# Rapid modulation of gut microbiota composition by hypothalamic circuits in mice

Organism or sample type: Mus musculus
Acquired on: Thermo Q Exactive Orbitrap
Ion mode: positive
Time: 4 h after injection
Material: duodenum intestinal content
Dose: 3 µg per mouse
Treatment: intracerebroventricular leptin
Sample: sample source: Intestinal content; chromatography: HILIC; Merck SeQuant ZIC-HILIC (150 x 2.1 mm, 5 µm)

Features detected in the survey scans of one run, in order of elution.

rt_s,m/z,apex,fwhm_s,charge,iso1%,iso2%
786,114.0773,4.8e4,58,-,-,-
786,167.0127,4.7e4,67,-,-,-
786,107.0604,4.6e4,90,-,-,-
786,335.1557,4.6e4,29,-,-,-
786,115.0502,4.3e4,83,-,-,-
786,274.1653,3.8e4,16,-,-,-
786,148.9934,3.6e4,19,-,-,-
786,227.9254,3.5e4,22,-,-,-
789,612.2728,1.9e5,13,-,-,-
789,319.1243,1.3e5,16,-,-,-
789,368.2289,8.4e4,26,-,-,-
789,430.3020,8.3e4,13,-,-,-
789,130.0610,7.7e4,99,-,-,-
789,183.9746,7.1e4,29,-,-,-
789,262.9065,6.8e4,29,-,-,-
789,125.1073,6.4e4,492,-,-,-
789,282.1185,5.7e4,13,-,-,-
789,138.9953,5.6e4,80,-,-,-
789,547.3232,5.2e4,16,-,-,-
789,123.0997,5.2e4,87,-,-,-
789,131.1203,4.7e4,112,-,-,-
789,223.9882,4.5e4,35,-,-,-
789,175.1105,3.4e4,23,-,-,-
789,159.1240,3.4e4,32,-,-,-
792,227.1249,8.1e5,61,-,-,-
792,248.1238,5.2e5,16,-,-,-
792,373.2805,4.0e5,42,1,18,-
792,204.0978,3.6e5,13,-,-,-
792,469.2769,1.5e5,13,-,-,-
792,266.1595,1.3e5,19,-,-,-
792,387.2709,9.2e4,16,-,-,-
792,324.0588,6.9e4,13,-,-,-
792,164.9300,5.8e4,26,-,-,-
792,444.3176,4.2e4,26,-,-,-
792,209.0920,2.9e4,35,-,-,-
792,106.0394,2.8e4,29,-,-,-
795,401.2867,2.7e5,23,-,-,-
795,107.9669,1.4e5,19,-,-,-
795,346.1717,6.3e4,19,-,-,-
795,242.6653,4.9e4,19,-,-,-
799,61.0287,3.4e5,13,-,-,-
799,125.0709,3.3e5,13,-,-,-
799,111.0553,3.3e5,13,-,-,-
799,118.0659,1.7e5,16,-,-,-
799,484.3242,1.7e5,26,-,-,-
799,136.0756,1.5e5,26,-,-,-
799,128.0818,1.4e5,103,-,-,-
799,215.1390,1.4e5,51,-,-,-
799,190.1073,1.3e5,29,-,-,-
799,128.1432,1.0e5,13,-,-,-
799,201.1232,1.0e5,26,-,-,-
799,156.0768,8.5e4,19,-,-,-
799,110.0710,7.8e4,19,-,-,-
799,132.0974,6.9e4,23,-,-,-
799,152.0818,6.7e4,138,-,-,-
799,344.2275,6.2e4,93,-,-,-
799,152.1070,5.6e4,340,-,-,-
799,222.1487,5.4e4,16,-,-,-
799,188.1393,5.4e4,87,-,-,-
799,426.3211,4.8e4,39,-,-,-
799,165.1022,4.6e4,35,-,-,-
799,123.0917,4.0e4,71,-,-,-
799,219.1338,3.9e4,29,-,-,-
799,140.0705,3.8e4,45,-,-,-
799,196.0968,3.3e4,13,-,-,-
802,79.9897,8.7e5,16,-,-,-
802,83.0579,4.9e5,55,-,-,-
802,114.0624,4.8e5,55,-,-,-
802,114.0624,4.6e5,67,-,-,-
802,540.3137,4.4e5,10,-,-,-
802,83.0803,2.2e5,19,-,-,-
802,138.0579,6.8e4,23,-,-,-
805,276.6607,2.0e5,13,-,-,-
805,443.5886,1.2e5,16,-,-,-
805,71.0705,7.3e4,13,-,-,-
805,170.0576,4.8e4,29,-,-,-
808,259.1075,1.6e6,16,-,-,-
808,296.0654,1.5e6,16,1,6,5
808,124.9991,1.5e6,13,-,-,-
808,64.5264,1.2e6,16,-,-,-
808,104.1070,9.3e5,19,1,6,-
808,104.0705,7.5e5,13,-,-,-
808,98.9833,4.5e5,10,-,-,-
808,117.0658,2.2e5,19,-,-,-
808,166.0619,1.7e5,13,-,-,-
808,166.0264,1.6e5,13,-,-,-
808,221.0183,1.5e5,16,-,-,-
808,175.1073,1.5e5,32,-,-,-
808,64.7772,1.4e5,13,-,-,-
808,173.1285,8.2e4,16,-,-,-
808,175.1163,5.4e4,67,-,-,-
808,142.0611,5.4e4,292,-,-,-
808,140.0107,5.2e4,22,-,-,-
808,190.1436,5.0e4,74,-,-,-
808,165.0547,4.8e4,39,-,-,-
808,147.1153,3.8e4,109,-,-,-
808,78.0459,3.7e4,64,-,-,-
811,308.0903,8.3e5,16,-,-,-
811,84.0574,6.9e5,211,-,-,-
811,258.0838,4.7e5,16,-,-,-
